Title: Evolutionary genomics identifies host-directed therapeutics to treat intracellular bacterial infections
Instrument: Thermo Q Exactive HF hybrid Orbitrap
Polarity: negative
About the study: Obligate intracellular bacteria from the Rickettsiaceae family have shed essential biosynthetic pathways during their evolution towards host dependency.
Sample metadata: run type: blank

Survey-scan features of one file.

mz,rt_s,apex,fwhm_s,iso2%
234.158,740,9.6e4,9,-
271.091,740,8.3e4,2,-
413.291,741,1.7e5,34,-
225.186,741,1.7e5,45,-
359.154,741,1.4e5,4,-
228.205,741,1.3e5,18,-
460.331,741,2.4e5,31,-
365.342,741,2.1e5,40,-
239.201,741,2.0e5,28,-
423.276,741,1.6e5,4,-
237.108,741,1.5e5,13,-
242.220,741,1.4e5,12,-
240.983,741,1.2e5,7,-
1187.933,742,2.9e5,13,62
1407.111,742,2.2e5,16,-
1486.225,742,1.8e5,16,-
1294.028,742,1.6e5,13,-
1173.917,742,1.6e5,12,-
329.152,742,1.1e5,3,-
421.227,742,1.1e5,7,-
1445.181,742,1.1e5,4,-
289.087,742,9.9e4,4,-
425.291,742,9.8e4,3,-
1505.188,742,9.6e4,3,-
235.973,742,7.6e4,2,-
353.343,742,1.7e5,16,-
231.123,742,1.7e5,20,-
425.181,742,1.1e5,2,-
438.294,742,1.0e5,7,-
1391.094,743,2.9e5,8,-
1230.982,743,2.3e5,20,-
1503.200,743,2.3e5,4,-
1418.145,743,1.4e5,6,-
398.230,743,1.3e5,9,-
375.276,743,1.2e5,6,-
301.217,743,1.1e5,5,-
313.239,743,1.1e5,9,-
280.236,743,3.0e5,32,-
1293.028,743,1.9e5,10,-
293.195,743,1.6e5,25,-
298.247,743,1.6e5,43,-
1365.067,744,1.8e5,8,-
519.349,744,1.8e5,17,-
485.279,744,1.7e5,19,-
778.596,744,1.2e5,10,-
308.268,744,1.2e5,9,-
394.175,744,1.0e5,8,-
328.184,744,7.2e4,6,-
1435.138,744,3.0e5,19,-
354.204,744,2.1e5,16,-
276.953,744,1.7e5,9,-
463.345,744,1.4e5,26,-
1215.963,744,1.3e5,10,-
255.241,744,1.3e5,12,-
689.538,744,1.1e5,6,-
355.286,744,1.0e5,3,-
1406.105,744,2.7e5,14,-
405.268,744,2.6e5,35,-
1408.112,744,2.5e5,10,-
1442.175,744,2.3e5,23,-
1553.305,744,2.2e5,15,-
1545.245,744,2.1e5,14,-
465.305,744,1.9e5,35,-
394.288,744,1.6e5,18,-
519.149,744,1.4e5,7,-
581.298,744,1.4e5,3,-
1401.130,744,1.2e5,6,-
223.028,744,1.1e5,8,-
341.270,744,1.1e5,8,-
625.506,745,3.0e5,44,-
1393.090,745,2.6e5,10,-
1229.979,745,2.4e5,11,-
1485.224,745,2.0e5,19,-
225.926,745,2.0e5,2,-
1231.982,745,1.8e5,13,-
268.236,745,1.3e5,8,-
640.525,745,1.2e5,6,-
407.170,745,1.2e5,14,-
338.209,745,1.1e5,4,-
243.968,745,1.1e5,6,-
482.205,745,9.9e4,2,-
655.546,745,8.5e4,3,-
301.794,745,2.7e5,3,-
1461.157,745,1.3e5,12,-
530.490,745,1.2e5,3,-
1505.185,746,1.4e5,10,-
505.397,746,1.3e5,9,-
389.064,746,1.2e5,4,-
1409.114,746,1.9e5,7,-
528.451,746,1.5e5,37,-
310.283,746,1.1e5,7,-
223.134,746,1.0e5,17,-
295.228,747,3.0e5,32,-
313.175,747,2.1e5,23,-
425.364,747,1.7e5,39,-
270.252,747,1.7e5,9,-
297.280,747,1.6e5,6,-
244.065,747,1.4e5,8,-
1460.151,747,1.1e5,5,-
269.212,747,3.0e5,47,-
1416.143,747,1.9e5,10,-
244.976,747,1.6e5,8,-
626.509,747,1.5e5,15,-
516.406,747,2.9e5,6,-
369.301,747,2.5e5,27,-
417.211,747,2.3e5,17,-
505.296,747,2.2e5,7,-
1436.136,747,2.0e5,6,-
1552.302,747,2.0e5,26,-
396.393,747,1.5e5,20,-
390.294,747,1.5e5,17,-
453.395,747,1.4e5,5,-
1548.221,747,1.3e5,8,-
411.348,747,1.3e5,25,-
319.231,747,1.3e5,22,-
706.572,747,1.3e5,3,-
251.201,747,1.2e5,19,-
438.178,747,1.2e5,17,-
225.149,747,1.1e5,16,-
529.305,747,1.1e5,6,-
279.163,748,3.0e5,32,-
263.950,748,3.0e5,24,-
436.310,748,2.1e5,19,-
495.140,748,1.6e5,15,-
467.411,748,1.1e5,7,-
404.277,748,1.0e5,7,-
1494.102,748,9.2e4,3,-
291.200,748,2.9e5,23,-
269.131,748,2.9e5,29,-
323.187,748,2.9e5,34,-
1444.177,748,2.4e5,9,-
267.144,748,1.8e5,12,-
446.233,748,1.5e5,9,-
232.170,748,1.5e5,22,-
428.874,748,1.4e5,6,-
586.328,748,1.3e5,8,-
508.373,748,1.1e5,11,-
250.145,749,2.1e5,25,-
1544.244,749,1.7e5,14,-
1546.245,749,1.6e5,17,-
491.280,749,1.5e5,10,-
337.311,749,1.4e5,36,-
357.175,749,1.2e5,11,-
271.092,749,9.9e4,4,-
285.271,749,1.9e5,26,-
394.151,749,1.7e5,37,-
665.357,749,1.5e5,11,-
374.164,749,1.1e5,9,-
307.156,749,1.0e5,18,-
1401.128,749,1.0e5,3,-
373.198,750,2.5e5,29,-
316.104,750,1.4e5,7,-
289.087,750,1.3e5,10,-
305.082,750,1.2e5,5,-
382.377,750,1.0e5,3,-
584.272,750,7.4e4,2,-
381.232,750,2.7e5,28,-
271.228,750,1.8e5,9,-
1554.306,750,1.6e5,19,-
1506.179,750,1.5e5,15,-
1002.809,750,1.1e5,8,-
362.044,750,9.1e4,2,-
339.188,750,9.1e4,3,-
352.992,750,7.8e4,5,-
311.206,750,2.0e5,34,-
1547.231,750,1.5e5,8,-
1504.201,750,1.2e5,13,-
309.153,750,1.1e5,15,-
615.540,750,1.0e5,3,-
411.165,751,2.6e5,10,-
305.216,751,2.5e5,25,-
310.177,751,2.3e5,18,-
401.899,751,1.7e5,13,-
311.158,751,1.3e5,4,-
308.268,751,1.2e5,7,-
339.212,751,1.2e5,3,-
335.296,751,8.5e4,3,-
299.259,751,1.9e5,38,-
379.269,751,1.7e5,17,-
383.144,751,1.1e5,15,-
338.197,752,2.7e5,36,-
341.196,752,2.0e5,24,-
257.947,752,1.9e5,25,-
337.185,752,1.4e5,7,-
587.508,752,1.2e5,10,-
365.236,752,1.0e5,5,-
599.524,752,8.3e4,9,-
540.264,752,1.6e5,26,-
353.233,752,1.3e5,16,-
453.395,752,1.2e5,11,-
388.180,752,1.1e5,2,-
314.168,752,8.0e4,4,-
435.342,753,2.4e5,27,-
423.421,753,1.5e5,9,-
1502.197,753,1.4e5,4,-
341.270,753,1.1e5,10,-
249.186,753,1.1e5,17,-
691.552,753,1.1e5,3,-
934.730,753,1.1e5,7,-
238.948,753,1.0e5,6,-
466.327,753,1.0e5,4,-
313.239,753,9.8e4,16,-
441.322,753,9.8e4,5,-
425.258,753,2.4e5,11,-
553.267,753,2.3e5,8,-
327.190,753,1.9e5,32,-
494.106,753,1.7e5,18,-
526.248,753,1.5e5,22,-
361.163,753,1.0e5,16,-
239.129,754,2.6e5,29,-
397.149,754,2.1e5,10,-
247.170,754,1.3e5,16,-
676.392,754,1.0e5,4,-
530.490,754,9.4e4,3,-
315.254,754,9.3e4,10,-
404.277,754,9.0e4,10,-
461.292,754,8.6e4,12,-
352.992,754,8.3e4,3,-
301.789,754,3.0e5,5,-
441.253,754,2.8e5,26,-
567.282,754,2.2e5,16,-
293.143,754,2.1e5,29,-
240.983,754,1.2e5,12,-
781.571,754,1.1e5,6,-
275.166,754,1.0e5,4,-
1487.227,754,9.6e4,4,-
404.105,754,8.7e4,3,-
328.184,754,8.7e4,5,-
403.196,754,8.6e4,3,-
706.568,754,8.5e4,4,-
359.153,754,7.5e4,9,-
321.210,754,2.0e5,21,-
492.109,754,1.8e5,11,-
341.146,754,1.5e5,24,-
443.284,754,1.4e5,28,-
1484.222,754,1.4e5,5,-
221.118,754,1.1e5,7,-
389.063,754,1.0e5,6,-
511.183,754,9.6e4,4,-
1549.223,754,9.0e4,3,-
316.104,755,1.3e5,3,-
383.174,755,1.1e5,4,-
372.166,755,1.1e5,4,-
482.334,755,1.0e5,5,-
627.553,755,9.5e4,5,-
223.028,755,8.9e4,8,-
277.067,755,8.6e4,5,-
339.327,755,2.6e5,32,-
235.121,755,2.5e5,29,-
242.221,755,1.3e5,13,-
425.181,755,1.3e5,3,-
329.153,755,1.2e5,12,-
577.415,755,1.1e5,4,-
430.871,755,7.6e4,2,-
405.304,756,1.9e5,51,-
377.259,756,1.2e5,12,-
892.682,756,1.1e5,7,-
805.625,756,1.0e5,9,-
256.963,756,1.9e5,10,-
267.197,756,1.1e5,9,-
268.236,756,1.1e5,7,-
556.223,756,8.1e4,2,-
435.315,756,7.7e4,6,-
581.527,757,1.4e5,15,-
328.931,757,1.2e5,8,-
310.283,757,7.9e4,9,-
312.006,757,1.8e5,25,-
220.146,757,1.2e5,14,-
286.036,757,9.4e4,6,-
666.541,757,9.2e4,12,-
363.252,757,7.0e4,6,-
289.032,757,2.0e5,19,-
266.213,757,1.7e5,22,-
596.546,757,1.2e5,4,-
611.490,757,9.7e4,11,-
278.185,757,9.3e4,9,-
265.947,757,9.0e4,12,-
274.181,758,2.0e5,19,-
462.135,758,1.5e5,6,-
483.152,758,1.4e5,9,-
439.379,758,1.3e5,23,-
241.019,758,1.2e5,3,-
295.264,758,9.2e4,6,-
251.202,758,9.2e4,11,-
241.181,758,7.6e4,3,-
325.173,758,7.2e4,3,-
409.291,758,2.3e5,6,-
517.409,758,1.2e5,7,-
234.158,758,1.2e5,4,-
439.284,758,9.5e4,6,-
565.440,758,8.5e4,3,-
337.236,759,1.4e5,11,-
351.135,759,1.2e5,8,-
305.239,759,7.3e4,3,-
286.000,759,1.6e5,14,-
373.314,759,1.2e5,3,-
249.023,759,1.0e5,18,-
619.462,759,9.3e4,3,-
403.264,759,7.9e4,4,-
383.175,759,7.7e4,5,-
482.333,759,7.6e4,3,-
823.617,759,7.3e4,4,-
374.054,760,1.4e5,7,-
435.331,760,1.3e5,3,-
493.358,760,1.2e5,7,-
401.073,760,1.0e5,7,-
375.275,760,8.5e4,7,-
390.294,760,7.7e4,3,-
440.310,760,7.4e4,6,-
274.015,760,2.3e5,10,-
387.956,760,1.7e5,8,-
280.024,760,1.5e5,8,-
528.451,760,1.2e5,9,-
409.405,760,1.2e5,2,-
706.571,760,8.1e4,3,-
307.156,760,7.5e4,4,-
370.244,760,7.1e4,4,-
691.552,760,1.2e5,10,-
416.022,760,1.1e5,9,-
227.973,760,9.2e4,4,-
373.260,760,8.6e4,4,-
383.353,760,7.2e4,5,-
311.185,760,7.2e4,4,-
227.165,760,7.0e4,2,-
668.556,761,1.0e5,3,-
228.205,761,8.4e4,6,-
301.218,761,8.2e4,10,-
221.971,761,8.0e4,8,-
301.912,761,7.1e4,4,-
595.048,761,1.4e5,5,-
228.980,761,9.7e4,10,-
258.901,762,2.5e5,6,-
377.011,762,1.1e5,6,-
379.280,762,1.0e5,4,-
640.525,762,9.6e4,10,-
413.908,762,7.6e4,5,-
244.953,762,7.5e4,3,-
638.509,762,7.4e4,7,-
471.041,762,2.1e5,5,-
596.049,762,1.0e5,3,-
543.053,762,6.9e4,5,-
498.061,763,2.5e5,7,-
340.940,763,1.6e5,6,-
299.994,763,1.2e5,6,-
473.039,763,7.2e4,5,-
377.086,763,2.6e5,3,-
285.979,763,2.0e5,3,-
243.968,763,2.4e5,6,-
407.284,763,2.0e5,3,-
436.074,763,1.7e5,4,-
501.092,763,1.6e5,3,-
535.386,763,1.3e5,3,-
446.029,763,1.2e5,3,-
478.227,763,1.0e5,2,-
449.330,763,9.2e4,7,-
413.025,763,9.1e4,3,-
238.948,763,8.6e4,8,-
379.083,763,8.2e4,3,-
521.371,763,7.8e4,3,-
493.339,763,7.3e4,3,-
519.149,764,2.0e5,12,-
388.162,764,2.0e5,3,-
232.924,764,1.9e5,2,-
259.963,764,1.7e5,4,-
401.130,764,1.4e5,4,-
229.988,764,9.7e4,7,-
723.537,764,8.2e4,5,-
235.973,764,2.7e5,3,-
286.112,764,2.7e5,3,-
403.021,764,2.3e5,2,-
221.004,764,1.9e5,2,-
303.007,764,1.6e5,2,-
235.020,764,1.5e5,2,-
271.984,764,1.1e5,3,-
465.171,764,1.0e5,2,-
258.080,764,9.2e4,2,-
328.237,764,8.2e4,13,-
399.027,764,8.0e4,2,-
425.104,764,7.4e4,3,-
269.088,764,7.0e4,3,-
701.025,765,3.0e5,1,-
634.993,765,2.9e5,1,-
351.084,765,2.8e5,2,-
672.994,765,2.8e5,1,-
524.960,765,2.6e5,1,-
262.021,765,2.2e5,3,-
302.089,765,2.2e5,2,-
576.974,765,2.1e5,1,-
442.956,765,1.9e5,1,-
633.036,765,1.9e5,1,-
403.001,765,1.9e5,1,-
321.018,765,1.8e5,2,-
485.004,765,1.8e5,3,-
688.967,765,1.8e5,1,-
272.096,765,1.5e5,2,-
715.040,765,1.2e5,1,-
562.994,765,1.1e5,1,-
360.954,765,8.9e4,1,-
374.990,765,8.3e4,1,-
466.973,765,7.6e4,2,-
